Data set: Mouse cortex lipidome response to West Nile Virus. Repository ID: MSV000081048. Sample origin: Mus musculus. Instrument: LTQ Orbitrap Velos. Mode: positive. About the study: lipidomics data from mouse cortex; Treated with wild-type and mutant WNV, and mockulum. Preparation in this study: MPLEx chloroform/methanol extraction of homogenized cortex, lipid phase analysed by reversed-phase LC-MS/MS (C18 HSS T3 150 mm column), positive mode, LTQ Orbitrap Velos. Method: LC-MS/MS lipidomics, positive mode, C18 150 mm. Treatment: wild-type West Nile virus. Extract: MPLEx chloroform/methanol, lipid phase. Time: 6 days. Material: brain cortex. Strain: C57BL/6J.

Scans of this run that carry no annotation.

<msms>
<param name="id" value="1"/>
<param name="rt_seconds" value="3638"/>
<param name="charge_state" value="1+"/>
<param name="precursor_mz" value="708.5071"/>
<mass>663.452 607.389 551.327 495.264 439.202</mass>
<rel>16 70 100 59 3</rel>
</msms>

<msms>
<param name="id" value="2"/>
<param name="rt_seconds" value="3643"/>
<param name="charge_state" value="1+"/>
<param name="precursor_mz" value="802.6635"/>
<mass>759.548 679.676 661.560 481.256 463.224 442.359 414.318</mass>
<rel>100 8 16 3 3 8 2</rel>
</msms>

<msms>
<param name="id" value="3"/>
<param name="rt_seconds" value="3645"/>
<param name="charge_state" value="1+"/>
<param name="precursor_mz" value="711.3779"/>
<mass>694.243 692.790 666.436 665.472 613.555 612.629 591.570 339.950 337.282 319.254</mass>
<rel>73 4 13 12 2 2 3 24 100 19</rel>
</msms>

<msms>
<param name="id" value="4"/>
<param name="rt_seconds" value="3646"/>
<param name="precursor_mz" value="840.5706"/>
<mass>822.689 821.851 783.658 781.641 780.660 779.909 753.872 742.660 726.846 671.380 657.779 655.684 654.924 633.669 573.495 402.141 207.992 184.112</mass>
<rel>4 17 8 100 51 3 4 6 4 3 9 17 5 8 2 3 5 4</rel>
</msms>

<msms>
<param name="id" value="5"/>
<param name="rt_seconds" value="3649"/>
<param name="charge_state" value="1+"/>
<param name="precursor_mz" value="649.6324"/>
<mass>632.478 631.525 619.703 603.581 593.460 591.679 591.047 589.303 577.703 393.241 367.361 365.305 341.260 339.284 291.336 265.195 239.235 215.128</mass>
<rel>6 68 4 5 13 100 3 10 4 4 7 8 11 12 5 7 3 4</rel>
</msms>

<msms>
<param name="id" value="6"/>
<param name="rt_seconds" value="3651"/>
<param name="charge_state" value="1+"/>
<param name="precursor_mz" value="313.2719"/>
<mass>257.180 239.177 221.198 165.132 151.094 139.040 137.058 125.058 123.149 111.054 109.053 99.057 97.091 95.052 85.092 83.055 81.069 69.073</mass>
<rel>100 85 12 4 10 5 12 8 16 7 23 3 9 24 5 16 14 2</rel>
</msms>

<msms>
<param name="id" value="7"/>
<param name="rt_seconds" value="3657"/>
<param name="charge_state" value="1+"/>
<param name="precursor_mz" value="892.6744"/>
<mass>874.867 874.102 833.597 832.690 709.660 707.535 606.574 526.394 183.964</mass>
<rel>3 3 8 13 5 6 5 3 100</rel>
</msms>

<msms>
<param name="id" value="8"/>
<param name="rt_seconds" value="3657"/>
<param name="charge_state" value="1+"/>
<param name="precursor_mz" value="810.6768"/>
<mass>713.456 265.272 264.257 263.255 262.252 207.998 185.076 184.073 146.981 124.999</mass>
<rel>4 5 4 12 9 3 12 100 6 6</rel>
</msms>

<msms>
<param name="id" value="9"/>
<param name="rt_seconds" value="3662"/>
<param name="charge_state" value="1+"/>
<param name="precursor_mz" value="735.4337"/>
<mass>717.672 716.630 699.654 690.655 675.467 661.648 637.661 495.441 435.378 379.360 184.032</mass>
<rel>3 10 2 7 5 3 5 3 3 3 100</rel>
</msms>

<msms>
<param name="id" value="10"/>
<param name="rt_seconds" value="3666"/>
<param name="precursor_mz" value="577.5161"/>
<mass>577.508 523.496 505.489 503.572 405.208 395.308 387.444 322.387 313.278 297.305 265.318 254.268 251.218 249.276 247.140 239.281 145.152 123.090</mass>
<rel>100 3 25 3 2 3 3 3 4 3 25 2 3 2 2 8 2 4</rel>
</msms>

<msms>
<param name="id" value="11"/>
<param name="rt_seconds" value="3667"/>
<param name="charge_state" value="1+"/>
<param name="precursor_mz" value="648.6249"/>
<mass>648.620 631.600 630.632 618.713 617.755 385.402 284.320</mass>
<rel>62 5 100 8 2 5 2</rel>
</msms>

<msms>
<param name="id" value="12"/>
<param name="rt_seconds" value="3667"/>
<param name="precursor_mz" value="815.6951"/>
<mass>815.687 797.774 184.007</mass>
<rel>55 11 100</rel>
</msms>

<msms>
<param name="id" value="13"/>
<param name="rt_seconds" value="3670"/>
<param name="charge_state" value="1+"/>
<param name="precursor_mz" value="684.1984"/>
<mass>475.002 429.088 418.994 415.035 400.984 359.027 355.069 341.017 299.061 295.102 285.009 281.050 239.094 225.042 223.063 221.084 167.055 149.044</mass>
<rel>6 36 7 3 11 100 58 59 17 3 23 13 19 32 6 38 7 31</rel>
</msms>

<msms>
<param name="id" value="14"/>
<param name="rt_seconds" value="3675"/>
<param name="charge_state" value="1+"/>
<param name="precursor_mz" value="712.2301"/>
<mass>697.264 696.292 694.908 668.624 650.673 565.526 430.122 404.474 367.355 363.168 356.093 355.170 299.312 295.311 294.327 241.168 193.178 184.116</mass>
<rel>14 100 33 29 34 14 66 19 13 18 20 13 12 48 24 18 20 23</rel>
</msms>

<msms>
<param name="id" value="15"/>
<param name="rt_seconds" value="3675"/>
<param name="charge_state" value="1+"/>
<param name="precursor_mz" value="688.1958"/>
<mass>433.083 431.086 363.023 362.026 361.025 360.028 359.031 358.067 357.067 345.012 344.015 343.015 287.006 227.039 225.043 221.084 151.041 149.045</mass>
<rel>27 33 44 46 100 40 36 28 66 29 27 67 27 26 31 34 27 52</rel>
</msms>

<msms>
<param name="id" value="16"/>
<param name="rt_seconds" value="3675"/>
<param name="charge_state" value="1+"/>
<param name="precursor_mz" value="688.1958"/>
<mass>625.926 613.667 505.928 433.134 431.438 357.168 343.411 322.323</mass>
<rel>23 52 20 32 39 23 100 48</rel>
</msms>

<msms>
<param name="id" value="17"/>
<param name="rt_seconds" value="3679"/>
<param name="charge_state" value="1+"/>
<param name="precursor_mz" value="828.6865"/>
<mass>645.474 462.336 335.202 185.076 184.073 150.169 124.999</mass>
<rel>2 2 2 10 100 2 3</rel>
</msms>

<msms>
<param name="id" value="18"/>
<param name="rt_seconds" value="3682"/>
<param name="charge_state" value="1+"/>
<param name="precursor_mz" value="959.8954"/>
<mass>942.837 941.962 921.834 916.097 914.995 897.930 896.644 880.680 841.691 816.068 805.742 777.729 776.825 675.564 575.538 437.382 355.389 347.277</mass>
<rel>91 100 25 30 29 24 27 29 30 24 30 37 61 45 51 32 36 26</rel>
</msms>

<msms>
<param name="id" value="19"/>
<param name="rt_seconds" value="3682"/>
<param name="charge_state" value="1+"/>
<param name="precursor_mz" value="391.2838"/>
<mass>382.308 373.340 361.385 289.161 279.018 275.289 261.294 249.310 245.214 233.279 229.088 217.275 149.032 135.016 133.042 121.133 105.020 83.082</mass>
<rel>19 86 19 16 50 26 19 16 18 20 16 15 100 15 18 44 18 13</rel>
</msms>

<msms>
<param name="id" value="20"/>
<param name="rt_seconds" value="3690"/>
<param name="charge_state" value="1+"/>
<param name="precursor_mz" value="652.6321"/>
<mass>635.709 634.846 607.761 594.749 579.775 576.581 368.351 367.400 342.290 341.330 311.375 209.163 200.162 197.168 185.174 169.054 157.008 145.129</mass>
<rel>12 35 18 20 28 17 15 17 100 83 13 13 12 17 13 13 12 14</rel>
</msms>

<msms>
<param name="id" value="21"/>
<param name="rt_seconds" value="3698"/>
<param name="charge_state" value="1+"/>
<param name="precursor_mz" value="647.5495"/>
<mass>630.654 629.669 628.714 535.557 475.575 427.446 363.360 362.314 344.317 343.351 342.284 341.372 289.258 288.282 287.243 270.299 205.030 204.081</mass>
<rel>12 100 10 9 6 7 13 11 6 28 54 27 43 53 42 21 10 6</rel>
</msms>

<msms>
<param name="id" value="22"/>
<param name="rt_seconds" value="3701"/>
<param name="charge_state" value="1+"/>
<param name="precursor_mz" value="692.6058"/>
<mass>675.609 674.671 657.541 656.675 647.712 644.620 632.549 631.713 614.625 503.482 480.339 376.462 341.294 184.163</mass>
<rel>5 100 3 2 6 2 2 3 5 2 3 4 3 5</rel>
</msms>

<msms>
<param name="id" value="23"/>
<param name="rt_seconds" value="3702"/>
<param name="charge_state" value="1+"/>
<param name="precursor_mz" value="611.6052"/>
<mass>593.524 568.356 567.201 566.531 555.384 537.677 503.402 499.655 389.309 379.249 361.443 356.097 355.101 163.142</mass>
<rel>11 2 6 100 5 3 11 2 2 2 2 12 5 3</rel>
</msms>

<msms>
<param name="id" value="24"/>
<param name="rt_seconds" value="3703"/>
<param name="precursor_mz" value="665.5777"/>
<mass>648.550 609.396 553.333 552.330 497.271 496.267 495.265 469.517 454.523 417.138 344.312 343.311 342.307 341.304 220.267 218.911 131.119 100.112</mass>
<rel>12 58 100 39 69 45 8 7 6 6 10 11 14 7 6 6 7 27</rel>
</msms>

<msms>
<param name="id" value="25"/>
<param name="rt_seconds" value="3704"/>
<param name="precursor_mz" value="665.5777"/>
<mass>648.597 647.571 633.969 630.555 620.506 609.472 608.693 566.636 553.059 475.348 344.419 343.295 342.347 341.348 301.214 291.197 289.206 288.234</mass>
<rel>97 25 4 27 2 100 48 7 19 3 13 19 26 18 2 3 5 6</rel>
</msms>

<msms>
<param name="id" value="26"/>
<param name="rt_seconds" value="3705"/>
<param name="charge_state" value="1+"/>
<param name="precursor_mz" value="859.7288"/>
<mass>816.591 674.515 506.300 310.232 213.133 209.002 207.997 186.077 185.077 184.073 135.002 125.000 120.966 110.021 109.101 104.992 91.054</mass>
<rel>2 4 3 2 2 3 42 15 27 100 2 6 20 5 2 6 3</rel>
</msms>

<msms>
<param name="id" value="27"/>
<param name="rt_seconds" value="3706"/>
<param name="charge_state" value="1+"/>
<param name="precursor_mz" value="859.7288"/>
<mass>859.736 842.797 842.052 841.115 825.245 801.789 776.871 772.590 760.163 674.617 603.474 577.644 507.165 506.318 500.469 467.377 466.305 416.445</mass>
<rel>100 1 2 1 1 1 1 4 1 5 2 1 5 8 1 6 5 3</rel>
</msms>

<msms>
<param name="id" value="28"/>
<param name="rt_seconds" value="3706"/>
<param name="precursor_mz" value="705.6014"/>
<mass>595.946 393.293 392.292 356.695 355.397 314.276 313.272 303.319 227.813 184.072 109.012</mass>
<rel>5 19 11 6 5 91 100 5 5 53 6</rel>
</msms>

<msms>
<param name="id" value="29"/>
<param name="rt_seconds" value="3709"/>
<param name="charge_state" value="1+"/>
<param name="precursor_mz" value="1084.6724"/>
<mass>1069.460 1067.905 1067.150 1066.134 1021.538 1011.785 852.962 826.374 700.377 478.336 473.346 450.260 449.341 434.344 428.357 427.452 426.501 322.913</mass>
<rel>21 40 100 17 28 23 44 22 19 35 23 23 22 27 18 17 20 21</rel>
</msms>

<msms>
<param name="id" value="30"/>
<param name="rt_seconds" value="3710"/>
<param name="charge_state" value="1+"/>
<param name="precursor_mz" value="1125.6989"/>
<mass>1107.189 1081.947 1068.403 1067.599 1062.945 1062.127 1014.491 1012.230 1011.581 964.685 956.458 955.623 900.156 899.552 887.045 730.787 475.375 473.351</mass>
<rel>5 4 6 44 4 3 4 7 100 3 3 70 5 33 4 4 18 4</rel>
</msms>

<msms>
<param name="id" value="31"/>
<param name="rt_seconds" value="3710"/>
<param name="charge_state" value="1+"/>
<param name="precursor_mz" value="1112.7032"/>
<mass>1036.439 955.516 932.277 899.451 843.391 829.313 787.330 731.267 662.352 616.579 438.082 307.047 282.868 250.192 243.981 105.994 100.868 92.025</mass>
<rel>4 15 4 59 100 3 58 17 4 7 4 4 4 4 4 4 3 4</rel>
</msms>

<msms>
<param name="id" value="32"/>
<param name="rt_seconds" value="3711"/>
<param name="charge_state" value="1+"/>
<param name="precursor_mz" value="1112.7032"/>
<mass>1068.517 1067.627 1012.495 1011.616 955.578 899.544</mass>
<rel>3 79 5 100 43 7</rel>
</msms>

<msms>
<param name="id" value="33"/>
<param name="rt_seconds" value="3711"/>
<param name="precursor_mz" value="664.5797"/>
<mass>655.144 649.549 647.487 646.386 641.746 608.441 607.491 600.583 591.702 590.263 566.614 552.451 532.486 495.445 408.740 321.378 255.027 184.077</mass>
<rel>6 4 10 2 3 100 15 17 3 4 3 8 2 6 5 4 6 6</rel>
</msms>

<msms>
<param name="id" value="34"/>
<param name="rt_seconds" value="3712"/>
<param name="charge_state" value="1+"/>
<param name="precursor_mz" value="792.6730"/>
<mass>630.640 614.666 612.623 600.642 368.378 264.214 262.204</mass>
<rel>40 11 100 5 3 4 38</rel>
</msms>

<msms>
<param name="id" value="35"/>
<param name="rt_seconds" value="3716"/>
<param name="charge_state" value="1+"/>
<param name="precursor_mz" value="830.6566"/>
<mass>812.760 788.789 787.573 769.463 716.016 707.795 689.707 667.707 650.670 649.527 630.776 537.258 446.430 414.396 184.003</mass>
<rel>12 3 100 6 5 8 11 3 4 7 3 6 5 14 25</rel>
</msms>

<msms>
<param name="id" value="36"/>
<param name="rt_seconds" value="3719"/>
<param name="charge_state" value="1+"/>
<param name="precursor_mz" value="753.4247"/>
<mass>736.764 735.481 734.634 710.508 709.732 655.548 629.770 594.651 571.461 534.339 484.353 392.315 312.188</mass>
<rel>8 9 100 23 78 5 15 10 14 29 15 28 10</rel>
</msms>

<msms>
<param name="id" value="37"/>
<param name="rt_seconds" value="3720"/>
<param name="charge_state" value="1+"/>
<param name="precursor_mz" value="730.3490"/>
<mass>730.350 392.291 367.320 364.259 339.288 294.314 265.252 184.073 149.133 135.116 121.101 109.101 97.101 95.085</mass>
<rel>27 17 16 3 100 7 4 5 2 3 4 2 3 4</rel>
</msms>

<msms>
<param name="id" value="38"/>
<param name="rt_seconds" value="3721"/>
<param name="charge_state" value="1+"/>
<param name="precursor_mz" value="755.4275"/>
<mass>738.720 737.799 736.560 712.759 711.604 710.784 697.475 696.456 695.510 657.611 607.622 574.703 573.485 551.469 447.424 444.835 402.251 389.428</mass>
<rel>15 28 43 10 8 7 100 14 26 8 6 7 11 7 4 4 7 4</rel>
</msms>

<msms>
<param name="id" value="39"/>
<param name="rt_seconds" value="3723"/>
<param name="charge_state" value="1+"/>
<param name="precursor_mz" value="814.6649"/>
<mass>796.914 772.859 771.553 755.752 754.766 727.529 716.410 714.621 691.632 674.562 673.572 652.604 651.697 650.846 634.803 629.686 207.925 184.079</mass>
<rel>18 6 100 10 5 11 22 3 8 9 93 54 24 4 4 22 8 48</rel>
</msms>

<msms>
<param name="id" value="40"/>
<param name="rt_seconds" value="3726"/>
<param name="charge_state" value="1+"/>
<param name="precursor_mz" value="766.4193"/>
<mass>752.117 726.408 668.474 630.105 625.511 544.510 531.922 491.832 384.343 339.288 282.279 264.268 252.269 186.078 184.073 164.007 109.100 95.085</mass>
<rel>4 4 31 4 21 4 4 3 4 7 9 100 12 5 26 5 5 5</rel>
</msms>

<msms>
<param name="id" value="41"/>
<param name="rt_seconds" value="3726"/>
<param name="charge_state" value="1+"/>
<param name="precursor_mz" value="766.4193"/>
<mass>748.657 747.775 723.686 707.680 668.642 642.617 641.885 625.935 620.876 620.036 604.691 586.945 563.527 510.292 483.308 480.515 264.189 186.131</mass>
<rel>22 20 93 13 100 25 31 13 20 36 23 25 13 17 13 14 29 14</rel>
</msms>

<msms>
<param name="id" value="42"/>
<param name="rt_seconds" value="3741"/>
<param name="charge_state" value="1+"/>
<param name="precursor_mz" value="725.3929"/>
<mass>708.432 707.595 680.530 679.490 351.308 339.964 333.335</mass>
<rel>48 10 3 2 100 23 22</rel>
</msms>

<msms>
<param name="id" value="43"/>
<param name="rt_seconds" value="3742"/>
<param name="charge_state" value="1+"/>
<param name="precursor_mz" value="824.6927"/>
<mass>807.473 806.694 766.661 765.694 683.742 662.810 644.843 643.740 642.745 641.657</mass>
<rel>3 50 3 100 13 7 25 7 6 2</rel>
</msms>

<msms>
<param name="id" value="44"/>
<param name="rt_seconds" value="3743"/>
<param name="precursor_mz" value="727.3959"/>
<mass>710.344 709.147 691.662 683.691 663.853 628.628 547.292 546.591 517.811 453.399 423.492 353.385 352.392 351.361 342.001 340.104 313.334 154.155</mass>
<rel>100 14 6 8 8 14 9 12 7 15 18 40 47 70 6 32 14 7</rel>
</msms>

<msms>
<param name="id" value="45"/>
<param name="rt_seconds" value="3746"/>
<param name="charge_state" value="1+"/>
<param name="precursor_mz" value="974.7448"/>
<mass>957.698 956.707 919.487 917.344 914.970 911.846 891.440 839.850 812.787 729.114 652.529 637.460 632.702 614.858 535.516 386.040 370.178 364.143</mass>
<rel>11 100 4 3 11 8 6 4 3 3 3 4 33 4 3 4 4 5</rel>
</msms>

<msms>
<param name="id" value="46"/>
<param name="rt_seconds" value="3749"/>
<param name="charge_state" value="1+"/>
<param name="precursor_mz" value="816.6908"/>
<mass>799.495 798.800 780.493 755.004 753.921 718.589 709.883 694.688 660.535 635.589 605.380 563.534 552.720 502.398 393.330 184.051</mass>
<rel>30 65 75 96 33 27 30 29 28 30 14 54 25 50 41 100</rel>
</msms>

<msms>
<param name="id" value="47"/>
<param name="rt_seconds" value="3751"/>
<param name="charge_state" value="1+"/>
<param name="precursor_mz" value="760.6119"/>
<mass>742.617 619.625 397.411 396.358 394.304 393.271 392.260 391.307 390.244 371.375 370.393 369.315 368.332 367.301 366.270 365.388 364.307 183.978</mass>
<rel>40 13 2 2 60 100 77 17 10 2 4 21 26 17 4 4 3 46</rel>
</msms>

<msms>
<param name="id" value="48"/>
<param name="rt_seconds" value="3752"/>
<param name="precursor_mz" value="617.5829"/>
<mass>600.528 599.616 581.614 334.413 327.393 311.374 309.386 307.262 305.253 293.323 289.356 287.287 275.222 265.310 233.256 209.182 179.175 135.112</mass>
<rel>6 86 11 4 13 4 37 100 20 8 11 6 4 8 3 3 4 5</rel>
</msms>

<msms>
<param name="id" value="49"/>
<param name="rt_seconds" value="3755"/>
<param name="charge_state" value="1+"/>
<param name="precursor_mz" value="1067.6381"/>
<mass>1011.577 955.514 950.638 899.452 884.671 877.414 843.390 787.329 529.598 526.085 522.497 452.176 417.289 242.801 230.769 174.946 161.898 126.103</mass>
<rel>18 91 3 100 3 3 91 19 2 3 2 3 6 3 3 2 2 3</rel>
</msms>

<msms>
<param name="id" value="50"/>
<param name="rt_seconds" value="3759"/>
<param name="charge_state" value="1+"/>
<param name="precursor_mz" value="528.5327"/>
<mass>511.616 510.813 492.602 487.425 474.774 456.411 452.295 434.189 423.089 420.439 410.288 396.273 388.397 367.354 308.368 262.210 255.131 201.107</mass>
<rel>78 100 86 15 20 30 16 53 29 79 13 34 37 16 32 53 23 30</rel>
</msms>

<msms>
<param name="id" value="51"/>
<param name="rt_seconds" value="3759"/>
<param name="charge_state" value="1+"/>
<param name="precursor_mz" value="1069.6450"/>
<mass>1014.279 1013.609 1012.637 957.586 956.553</mass>
<rel>6 100 13 14 4</rel>
</msms>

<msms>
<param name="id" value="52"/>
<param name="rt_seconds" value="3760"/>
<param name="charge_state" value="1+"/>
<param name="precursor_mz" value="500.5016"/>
<mass>483.570 377.188 343.363 144.015</mass>
<rel>90 35 89 100</rel>
</msms>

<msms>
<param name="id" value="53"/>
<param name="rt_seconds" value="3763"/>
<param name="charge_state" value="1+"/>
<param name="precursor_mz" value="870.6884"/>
<mass>854.607 852.778 840.709 791.160 756.809 606.510 537.603 227.949 183.984</mass>
<rel>3 18 6 5 9 6 4 3 100</rel>
</msms>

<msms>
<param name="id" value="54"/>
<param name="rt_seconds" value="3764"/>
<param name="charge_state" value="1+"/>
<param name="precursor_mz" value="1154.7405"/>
<mass>1136.964 1122.972 1118.447 1096.840 1095.987 1067.728 1065.042 1040.879 972.850 969.609 858.495 781.997 651.614 578.467 577.419 567.427 543.557 503.433</mass>
<rel>5 3 3 100 10 10 3 13 4 3 4 3 3 3 3 4 3 5</rel>
</msms>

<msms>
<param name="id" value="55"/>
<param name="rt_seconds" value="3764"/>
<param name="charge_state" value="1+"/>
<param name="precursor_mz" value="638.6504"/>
<mass>620.629 583.169 582.166 581.162 526.107 488.123 349.666 311.293 310.309 285.298 284.293 283.262 283.155 267.287 266.284 253.287 167.163 166.063</mass>
<rel>10 12 100 9 9 9 7 41 20 11 8 48 7 8 11 7 6 6</rel>
</msms>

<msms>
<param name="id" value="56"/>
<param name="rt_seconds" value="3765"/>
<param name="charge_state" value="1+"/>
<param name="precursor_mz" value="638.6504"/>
<mass>620.799 619.669 616.706 612.882 583.230 582.261 581.131 538.412 383.186 371.302 370.424 150.117</mass>
<rel>9 69 6 9 28 100 13 11 9 10 11 9</rel>
</msms>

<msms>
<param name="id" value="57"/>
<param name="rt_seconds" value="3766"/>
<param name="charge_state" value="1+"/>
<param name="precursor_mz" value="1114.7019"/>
<mass>1097.070 1070.848 1070.150 1069.399 985.292 855.000 852.754 782.699 682.698 531.373 506.317 505.407 502.427 488.348 464.402 461.314 405.239 365.384</mass>
<rel>10 3 15 100 4 7 5 4 4 3 5 4 5 11 27 5 4 7</rel>
</msms>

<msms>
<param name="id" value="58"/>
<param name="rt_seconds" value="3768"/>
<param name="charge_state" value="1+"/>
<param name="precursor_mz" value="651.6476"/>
<mass>635.604 634.727 632.786 622.465 594.668 593.866 386.451 367.388 342.371 341.357 267.290 265.220 228.007 213.087 199.100 183.112 161.102 141.036</mass>
<rel>8 71 9 20 100 8 4 7 32 23 6 7 4 5 7 5 5 5</rel>
</msms>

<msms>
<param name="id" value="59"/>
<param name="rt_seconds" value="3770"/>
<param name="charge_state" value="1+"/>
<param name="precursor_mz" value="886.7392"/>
<mass>810.648 790.620 648.626 644.376 632.628 630.619 625.416 625.177 622.886 618.618 548.916 384.396 333.275 282.278 264.268 259.794 252.268 135.117</mass>
<rel>3 3 6 2 5 27 3 3 3 9 3 3 3 7 100 3 14 2</rel>
</msms>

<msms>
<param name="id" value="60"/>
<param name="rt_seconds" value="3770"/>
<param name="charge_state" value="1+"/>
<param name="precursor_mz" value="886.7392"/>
<mass>868.802 851.857 850.761 840.125 828.994 811.609 810.752 762.560 649.908 648.757 551.392 528.311 518.107 184.097</mass>
<rel>6 25 77 3 7 3 100 3 3 11 3 3 3 2</rel>
</msms>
